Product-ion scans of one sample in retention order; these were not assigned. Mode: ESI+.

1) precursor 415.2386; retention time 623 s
# mid (10-50%)
112.9880	135.1152	147.1196	151.0771	158.9958	259.2080	277.2124	319.1647	333.1727	333.2448	335.1884	351.1805	373.2117	373.7200	406.7370	413.3165
# high (>50%)
317.1773	406.2357

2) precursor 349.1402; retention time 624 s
# low (<10%)
81.0691	105.0748	119.0877	121.0979	123.0412	126.0609	137.0578	159.1168	175.0837	179.1493	183.0834	276.9383	286.1586	293.2136	306.1930	316.6782	326.0479
# high (>50%)
349.1425

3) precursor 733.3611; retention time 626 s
# low (<10%)
313.2722	418.1727	431.1559	445.1951	448.2151	449.2220	477.2169	575.2638	577.2746	635.2903	638.2972
# mid (10-50%)
447.2174	475.2135	476.2184	535.2384	536.2391	637.3021
# high (>50%)
636.2957

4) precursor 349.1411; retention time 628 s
# low (<10%)
83.0900	105.0646	153.0535	169.0839	172.9158	233.0315	245.0804	251.2339	258.0917	289.1333	313.0551	331.2550	333.1942	334.1754	345.0454	347.2611
# mid (10-50%)
179.1425
# high (>50%)
349.1429

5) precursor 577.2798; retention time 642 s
# low (<10%)
405.2055	406.2095	419.1866	419.2224	420.2254	447.2159	460.2229	461.1958	461.2283	521.2483	533.2537	550.2865	562.2905
# mid (10-50%)
421.2394	433.2025	549.2861	561.2853
# high (>50%)
577.2812

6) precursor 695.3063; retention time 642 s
# low (<10%)
433.2062	441.3762	461.1943	507.2451	534.2595	607.2801	691.5238	692.5246
# mid (10-50%)
480.2149	573.4851	579.2592	580.2554	589.2428	608.2978	609.3030	635.2779	650.2698
# high (>50%)
695.3094

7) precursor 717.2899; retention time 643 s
# mid (10-50%)
109.0976	145.1010	148.9955	306.2842	313.1559	379.2484	533.4228	557.2416	573.4819	589.4999	595.4528	607.2944	630.2728	671.2281	713.4957	713.5261	714.3205
# high (>50%)
717.2908

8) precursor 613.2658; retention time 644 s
# mid (10-50%)
136.1201	144.0843	149.1284	191.1105	293.2105	309.1599	335.2767	388.0799	425.2012	459.2239	526.2612	527.2554	535.2330	569.7911	585.2666	611.3396	611.4423
# high (>50%)
613.2642

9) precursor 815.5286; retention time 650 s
# low (<10%)
85.0278	243.0824	317.2078	520.2946	523.3196	536.2882
# mid (10-50%)
519.2919	521.3073	535.2867
# high (>50%)
813.5110	815.5243

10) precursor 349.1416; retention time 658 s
# low (<10%)
111.1166	116.9839	123.1144	124.0904	142.9997	169.0806	219.0955	222.1416	225.7710	231.0710	238.0470	245.0528	308.8187	310.6848	317.2078	329.2162	334.1607
# high (>50%)
349.1436

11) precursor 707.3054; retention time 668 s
# mid (10-50%)
204.1521	233.1707	459.2059	483.4012	574.2462	603.2946	632.2954	634.2727	661.2648	664.3254	665.3141	703.4863	703.5433	704.4397	704.5184	705.5295
# high (>50%)
663.3213	707.3116

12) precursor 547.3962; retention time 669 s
# low (<10%)
156.0727	165.0516	197.1356	261.2202	271.1174	333.1996	403.3170	423.3335	523.2895	527.4364	528.4940	544.4503	545.2803	545.3677	545.4559
# mid (10-50%)
421.3269	422.3324
# high (>50%)
547.3961

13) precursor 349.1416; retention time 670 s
# low (<10%)
90.9748	123.0789	143.1035	147.0787	156.0427	161.1286	163.0739	223.0037	237.1052	249.0878	258.0891	267.2216	273.0555	293.0955	333.2450	347.1403	347.2242
# high (>50%)
349.1410

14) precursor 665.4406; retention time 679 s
# low (<10%)
141.1649	297.1166	299.2244	328.1577	332.1906	332.2648	403.1866	413.2645	431.1936	458.2108	472.1896	505.2542	620.3018	661.5078	662.4967
# mid (10-50%)
327.1569	331.1865
# high (>50%)
665.4384

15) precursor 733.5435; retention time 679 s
# low (<10%)
81.0584	89.0579	123.0415	154.1000	175.0436	197.0791	199.1416	249.0608	313.3363	339.1450	441.1156	485.3545	665.4737	729.5914	729.9843	730.5944	731.4506
# high (>50%)
733.5437

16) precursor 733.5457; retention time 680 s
# low (<10%)
117.0865	156.0836	175.1293	195.0049	210.1811	251.0645	262.2292	276.0051	313.1683	321.2410	479.3610	500.8233	608.4844	690.4350	730.4981	730.5424	731.5363
# high (>50%)
733.5435

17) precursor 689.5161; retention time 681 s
# low (<10%)
107.0444	213.1158	229.0854	235.1298	262.2258	349.1458	423.3146	495.3423	538.2095	608.9734	616.3691	667.7927	686.4483	686.5845	687.4236	687.4707	687.5243
# high (>50%)
689.5176

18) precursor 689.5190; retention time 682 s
# low (<10%)
119.0823	123.1143	157.1033	195.0980	245.1510	277.0538	295.1910	349.1405	434.3098	564.5231	571.3007	653.5888	686.5258	687.2301	687.4364	687.4759	687.5251
# high (>50%)
689.5186

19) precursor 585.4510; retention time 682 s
# mid (10-50%)
81.0709	119.0839	123.1180	131.0841	133.0991	135.1160	137.0554	147.1172	189.1669	239.0827	257.2234	307.2337	311.2573	335.2655	567.4351	568.4287	582.4070
# high (>50%)
585.4576

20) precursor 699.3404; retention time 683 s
# mid (10-50%)
509.2507	510.2578	524.2795	525.2840	551.2672	552.2633	571.4713	574.4907	575.4977	625.3052	626.3228	654.3012	655.3052	655.3522	656.3557	699.3427
# high (>50%)
573.4880	653.2991

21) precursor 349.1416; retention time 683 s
# low (<10%)
119.0866	123.0387	131.9669	137.1312	177.0806	199.0147	204.8719	237.1090	237.9806	255.1340	289.1395	305.2440	331.3311	332.3398	346.9569	347.2237
# mid (10-50%)
347.1294
# high (>50%)
349.1432

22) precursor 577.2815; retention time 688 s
# low (<10%)
390.1798	391.1897	405.2067	406.2145	419.2245	420.2297	422.2455	433.1929	461.1962	473.1996	476.2214	488.2204
# mid (10-50%)
421.2387	503.2445	504.2478	550.2909
# high (>50%)
549.2866	577.2805

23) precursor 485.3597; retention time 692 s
# low (<10%)
133.0972	161.1387	184.8812	193.0829	197.0363	223.0975	228.2314	253.0953	259.0950	316.3623	337.2012	377.1851	445.3325	460.9073	483.2539	483.3470	483.3788
# high (>50%)
485.3621

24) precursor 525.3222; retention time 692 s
# low (<10%)
119.0819	123.0412	127.0765	151.0736	151.1470	181.0800	237.1534	245.1113	265.0961	296.3356	485.3521	489.3961	505.3643	522.5847	523.2675	523.3098	523.4115
# high (>50%)
525.3198

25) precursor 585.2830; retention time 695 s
# low (<10%)
97.1031	105.0732	118.0797	120.0883	133.0987	138.0676	189.0724	193.0807	267.1169	341.2596	395.1878	492.3546	582.4208	582.4822
# mid (10-50%)
140.9982	255.1186	582.8987
# high (>50%)
585.2878

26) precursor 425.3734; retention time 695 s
# mid (10-50%)
123.1173	135.1200	189.1675	342.2854
# high (>50%)
105.0709	121.1002	145.1006	161.1340	223.0979	227.1769	231.2109	259.2376	261.2227	287.2365	287.2722	301.2866	394.7449	409.3845

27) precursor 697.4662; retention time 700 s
# low (<10%)
107.0875	135.1164	136.1189	239.2300	313.2748	364.2195	419.2418	420.2457	494.2866	575.5011	597.4873	695.3456	695.4900	695.6224
# mid (10-50%)
363.2138	574.4903
# high (>50%)
573.4871	697.4650

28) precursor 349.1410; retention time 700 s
# low (<10%)
113.0605	135.0767	177.1328	179.1248	179.1472	179.1792	182.9711	194.8585	207.0683	209.0831	293.1204	296.2185	307.0595	307.2021	347.1832
# mid (10-50%)
123.1186	235.1880
# high (>50%)
349.1404

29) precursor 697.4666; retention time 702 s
# low (<10%)
85.0976	109.0972	119.0855	133.1022	145.1025	261.2274	313.2670	399.2459	419.2376	455.2117	573.3635	575.5018	695.3375	695.4828
# mid (10-50%)
363.2117	574.4951	697.4716
# high (>50%)
573.4866

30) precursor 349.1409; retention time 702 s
# low (<10%)
123.0387	163.0787	171.1040	172.9928	183.0401	193.0868	258.1556	277.2640	293.1290	303.1423	304.0558	304.9590	305.1761	347.1548
# mid (10-50%)
135.1187	263.0526	347.3327
# high (>50%)
349.1398

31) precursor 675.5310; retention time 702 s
# low (<10%)
99.0789	109.0983	160.9101	211.0940	222.0755	243.1826	309.2041	349.1388	375.2455	405.3278	550.5191	593.2691	655.7852	672.1257	672.4457	673.4465
# mid (10-50%)
673.5175
# high (>50%)
675.5303

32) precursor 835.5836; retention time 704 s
# low (<10%)
275.2029	313.2757	349.2367	385.1943	573.4882	587.4711	653.5085	673.5539	817.5611	818.5829	819.5899	831.5670	832.5525	833.4764
# mid (10-50%)
672.5369	833.5830
# high (>50%)
671.5355	835.5869

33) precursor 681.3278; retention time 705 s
# mid (10-50%)
405.2095	421.2337	479.2482	493.2741	504.2512	549.2920	550.2911	565.2744	575.2648	594.2795	607.2900	635.2876	636.2792	677.5388	679.5000
# high (>50%)
503.2430	593.2769	681.3311

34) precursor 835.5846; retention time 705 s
# low (<10%)
187.0357	197.0827	275.2043	300.1690	313.2736	587.4742	588.4699	673.5550	674.5472	817.5634	831.5737	832.5458	832.6232	833.6559
# mid (10-50%)
672.5388	833.5677
# high (>50%)
671.5372	835.5862

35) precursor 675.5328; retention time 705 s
# low (<10%)
197.0888	293.1808	335.2273	339.2793	349.1414	421.3181	437.2568	445.3276	477.2325	488.2170	549.2786	550.5073	593.2682	607.3001	672.4813
# mid (10-50%)
503.2444	673.5212
# high (>50%)
675.5305

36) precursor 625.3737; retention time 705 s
# low (<10%)
123.0403	149.1313	167.1421	183.0420	239.2355	241.1803	275.1986	313.2749	335.2529	499.4234	609.4533	622.0228	622.3107	623.3291	623.3535
# mid (10-50%)
498.4221
# high (>50%)
497.4181	625.3748

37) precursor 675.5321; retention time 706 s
# low (<10%)
197.0757	235.0198	349.1375	350.1459	445.3224	488.2231	503.2389	549.2875	551.5176	593.2928	635.2964	672.5096	673.2833	673.3181	673.3751	673.4432
# mid (10-50%)
673.5195
# high (>50%)
675.5310

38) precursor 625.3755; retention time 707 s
# low (<10%)
155.0097	167.1414	241.1783	275.1980	295.1111	335.2565	349.2332	499.4176	562.2846	609.4552	610.4541	622.3020	623.3182	623.3607	623.4149
# mid (10-50%)
497.4208	498.4277
# high (>50%)
625.3727

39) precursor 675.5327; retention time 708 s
# low (<10%)
147.1152	231.2162	286.9317	287.1987	350.1449	479.3515	489.5845	549.2744	550.5209	551.5216	593.2672	654.7975	671.4779	672.3632	672.4975	673.4249
# mid (10-50%)
673.5215
# high (>50%)
675.5326

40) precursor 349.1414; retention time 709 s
# low (<10%)
101.9119	107.0849	114.9683	179.0959	197.0398	221.1125	233.0788	245.9245	259.0733	289.1399	347.2553
# mid (10-50%)
111.1162	165.0808	181.0837	204.9971	206.1512	249.1040
# high (>50%)
349.1407

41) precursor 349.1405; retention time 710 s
# low (<10%)
81.0681	115.9631	123.0409	123.0837	153.0531	167.0123	179.1441	182.1015	211.0956	217.8571	230.1360	240.0901	289.1808	291.1237	291.1611	307.2201	347.2656
# high (>50%)
349.1440

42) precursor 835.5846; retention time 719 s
# low (<10%)
149.1340	187.0359	259.0826	335.2557	573.4904	574.4926	653.5270	654.5396	669.5141	672.4704	673.5456	818.5718	832.5590	832.6279	833.5691
# mid (10-50%)
672.5459
# high (>50%)
671.5359	835.5841

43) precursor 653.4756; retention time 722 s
# low (<10%)
121.0562	123.0443	138.0674	141.0668	165.0499	223.0941	249.1535	285.9142	327.1577	337.2699	374.2365	399.3077	425.3081	650.5275	651.0101	651.4479
# mid (10-50%)
317.2092
# high (>50%)
653.4754

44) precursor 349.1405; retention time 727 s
# low (<10%)
123.0780	193.0860	211.1394	288.9253	305.0974
# mid (10-50%)
85.0655	141.1376	181.1512	228.0748	230.1424	237.0379	257.1046	285.0677	293.1061	304.1443	347.1766	347.2200
# high (>50%)
349.1444

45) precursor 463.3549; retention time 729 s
# low (<10%)
111.0465	167.0678	263.2066	301.0684	354.3004	403.3591	407.3786	424.7340	447.3902	461.1923	461.2240	461.2555	461.3173	461.3960
# mid (10-50%)
95.0845	223.0659	461.3580
# high (>50%)
463.3565

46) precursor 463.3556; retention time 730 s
# low (<10%)
115.0763	123.1176	153.1621	177.1273	201.1238	297.0901	375.2399
# mid (10-50%)
83.0864	95.0869	109.1017	125.0598	167.0698	223.0645	403.3590	445.3752	461.1880	461.3262
# high (>50%)
463.3524

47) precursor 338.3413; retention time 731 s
# low (<10%)
80.9489	111.0793	121.0591	121.0987	123.0422	125.1313	135.1184	147.1157	212.2063	247.2408	249.1472	321.3132	336.2019
# mid (10-50%)
97.1024	114.0904	153.1216	251.0939
# high (>50%)
338.3443

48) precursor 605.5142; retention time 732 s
# mid (10-50%)
123.1137	161.1331	187.1468	261.2214	262.2199	328.2940	336.2623	337.2773	345.2404	349.1404	350.1430	587.5007	588.5014	589.5069	603.4971
# high (>50%)
327.2892	335.2554	605.5194

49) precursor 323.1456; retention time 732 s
# low (<10%)
122.0718	123.0397	217.0457	237.1071	265.1057
# mid (10-50%)
211.0697	213.0541	241.0485	243.1089	255.0614	269.8383	271.0898	281.0778	297.1148	299.0870	311.1176	321.1372
# high (>50%)
323.1480

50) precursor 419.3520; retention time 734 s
# low (<10%)
125.0593	141.0536	154.0575
# high (>50%)
153.0542	419.3531

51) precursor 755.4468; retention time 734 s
# low (<10%)
95.0878	123.1140	335.2646	351.2130	405.2591	495.3575	585.4310	630.4840
# mid (10-50%)
137.0593	148.9964	311.2568	320.2846	531.4030	630.4406	647.4417	753.5754
# high (>50%)
629.4368	755.4451

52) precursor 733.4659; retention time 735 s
# low (<10%)
81.0704	161.1235	221.1894	241.1622	278.1749	314.2703	591.4599	608.4598	729.5579	731.5267	731.5701
# mid (10-50%)
137.0589	138.0615	277.1781	313.2743	607.4670
# high (>50%)
589.4446	590.4503

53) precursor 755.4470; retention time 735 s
# low (<10%)
81.0683	137.0605	147.1176	306.2820	312.2717	321.2935	373.2026	444.2655	617.4408
# mid (10-50%)
121.0995	317.1717	335.1864	531.4119	589.4852	611.4529	630.4460
# high (>50%)
629.4402	755.4471

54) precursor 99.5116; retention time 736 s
# mid (10-50%)
78.9988	79.9949	88.0026	89.0012	98.0084
# high (>50%)
97.0084

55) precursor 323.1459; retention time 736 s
# mid (10-50%)
145.0648	155.0885	165.0772	166.0746	183.0636	185.0589	191.1757	215.0677	239.0745	243.0627	255.0669	265.0955	271.0956	281.0768	297.1164	321.1347	321.1708
# high (>50%)
323.1486

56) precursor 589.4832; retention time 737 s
# mid (10-50%)
95.0836	123.0427	205.1964	251.1157	261.2103	309.3250	327.3365	335.2602	586.4784	587.2920	587.3836	587.4420	587.4745	587.5039	587.5451
# high (>50%)
310.3097	311.2601	589.4842

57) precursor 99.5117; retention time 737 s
# low (<10%)
97.1245
# mid (10-50%)
78.9982	89.0047
# high (>50%)
88.0048	97.0087

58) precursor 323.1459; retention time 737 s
# mid (10-50%)
103.9450	142.0715	183.0823	193.0845	199.1080	203.0354	213.0505	217.0472	225.0518	231.9050	239.0656	241.0473	249.1069	271.0945	281.0800	297.1125	321.1603
# high (>50%)
323.1464

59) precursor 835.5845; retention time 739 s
# low (<10%)
279.1183	335.2628	351.2562	574.4824	575.3666	583.3820	589.4630	609.4554	669.5195	673.5523	817.5638
# mid (10-50%)
313.2709	573.4874	671.5370	672.5430	833.5735	833.6262
# high (>50%)
835.5828

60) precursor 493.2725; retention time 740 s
# mid (10-50%)
145.0106	156.9908	160.1242	208.9959	261.1080	262.1909	462.8181	491.2127
# high (>50%)
168.1150	174.9901	188.9717	209.0766	247.0954	265.0705	310.0989	321.1352	358.1364	451.3517

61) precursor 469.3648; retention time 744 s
# low (<10%)
115.0772	123.0460	181.0905	193.1942	214.1636	217.1208	223.0922	237.1109	274.1843	281.1260	309.1344	325.1523	349.1949	414.0533	453.3768	467.1833	467.2247
# high (>50%)
469.3648

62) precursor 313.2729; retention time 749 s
# low (<10%)
273.0559
# mid (10-50%)
123.0419	149.0196	181.0808	196.0622	215.0563	216.0702	225.1027	231.1506	237.1103	243.0680	251.1329	258.0832	277.0656	311.1269	311.1827
# high (>50%)
257.0809	313.2750

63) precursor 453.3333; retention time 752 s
# low (<10%)
109.0636	123.0433	137.0600	205.0458	209.0715	217.1954	218.0551	223.0941	229.0866	265.1055	267.1159	373.7885	379.1850	381.1772
# mid (10-50%)
188.0399	451.2323
# high (>50%)
187.0353	453.3360

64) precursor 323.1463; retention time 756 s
# low (<10%)
137.0970	199.0779	210.0626	229.0520	241.0493	243.0582	259.9038	271.0957	285.1182	321.1279	321.2033
# mid (10-50%)
177.0857	239.0699	255.0650	281.0765	297.1098	321.1622
# high (>50%)
323.1449

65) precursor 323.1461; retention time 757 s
# low (<10%)
85.0621	121.0622	243.8866	253.0828	280.1252	285.1091	301.1762
# mid (10-50%)
123.0386	213.0572	239.0687	241.0487	255.0648	281.0735	282.0768	297.1047	299.0850	321.1495
# high (>50%)
323.1454

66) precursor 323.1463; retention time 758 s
# low (<10%)
123.0405	128.0594	200.0818	203.0345	211.0719	253.1210	255.0653	261.1070	271.1087	279.9012	321.1250
# mid (10-50%)
155.0812	239.0725	241.0481	259.0898	281.0770	297.1085
# high (>50%)
323.1469

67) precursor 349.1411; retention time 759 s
# low (<10%)
85.0613	87.0644	95.0831	135.0811	139.0714	147.1188	181.0819	182.9737	199.0138	215.1393	231.1013	234.1754	304.2617
# mid (10-50%)
123.0436	123.1147	245.0784	347.1399
# high (>50%)
349.1422

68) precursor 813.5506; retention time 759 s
# low (<10%)
95.0839	109.1040	160.0433	171.0992	183.1171	233.1530	253.0963	383.1656	385.1775	519.2879	520.3027	744.5893	809.5414	810.5607	810.6141	811.5898
# mid (10-50%)
535.3184
# high (>50%)
813.5511

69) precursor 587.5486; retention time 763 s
# low (<10%)
85.1002	103.0460	136.1181	138.0612	163.0716	188.0732	311.2585	364.2931	445.3635	459.2221	492.2572	529.4497	541.9324	585.2800	585.3828	585.4710	585.4985
# high (>50%)
587.5504

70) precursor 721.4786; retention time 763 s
# low (<10%)
81.0682	101.0847	165.0513	179.1440	371.2562	461.2364	574.4800	595.4736	717.5247
# mid (10-50%)
99.0436	148.9953	497.3480	597.4758	599.4966	678.3094	685.4415	719.5298
# high (>50%)
721.4855

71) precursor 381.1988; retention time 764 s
# low (<10%)
137.0589	215.0382	229.0813	245.0826	247.0911	251.1215	257.0757	258.0850	314.1455	379.1758
# mid (10-50%)
123.0433	209.0832	223.0878	225.0719	253.1041	271.0936	379.2155
# high (>50%)
313.1425

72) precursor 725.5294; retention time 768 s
# low (<10%)
148.9981	179.1422	223.0889	337.2718	427.2813	445.2809	599.5094	685.4343	709.5358	721.4730	722.4851	723.4376	723.4927	723.5418
# mid (10-50%)
371.2551	708.5272
# high (>50%)
707.5219	725.5359

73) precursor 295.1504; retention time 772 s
# low (<10%)
123.0411	148.9536	175.0332	177.0865	221.0759	241.1981	249.1237	264.1277	279.2412	286.0108	293.1311	293.1594
# mid (10-50%)
90.9714	195.0982	235.1310	237.1082	245.0305
# high (>50%)
295.1535

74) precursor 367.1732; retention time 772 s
# mid (10-50%)
123.0434	174.0546	183.0669	209.0788	237.1103	241.0173	249.0994	251.1329	265.1428	288.1811	297.1082	336.2559	350.7458	365.1119	365.1589	365.1905	365.2377
# high (>50%)
367.1717

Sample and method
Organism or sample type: Citrus sinensis
Acquired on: maXis 4G
Preparation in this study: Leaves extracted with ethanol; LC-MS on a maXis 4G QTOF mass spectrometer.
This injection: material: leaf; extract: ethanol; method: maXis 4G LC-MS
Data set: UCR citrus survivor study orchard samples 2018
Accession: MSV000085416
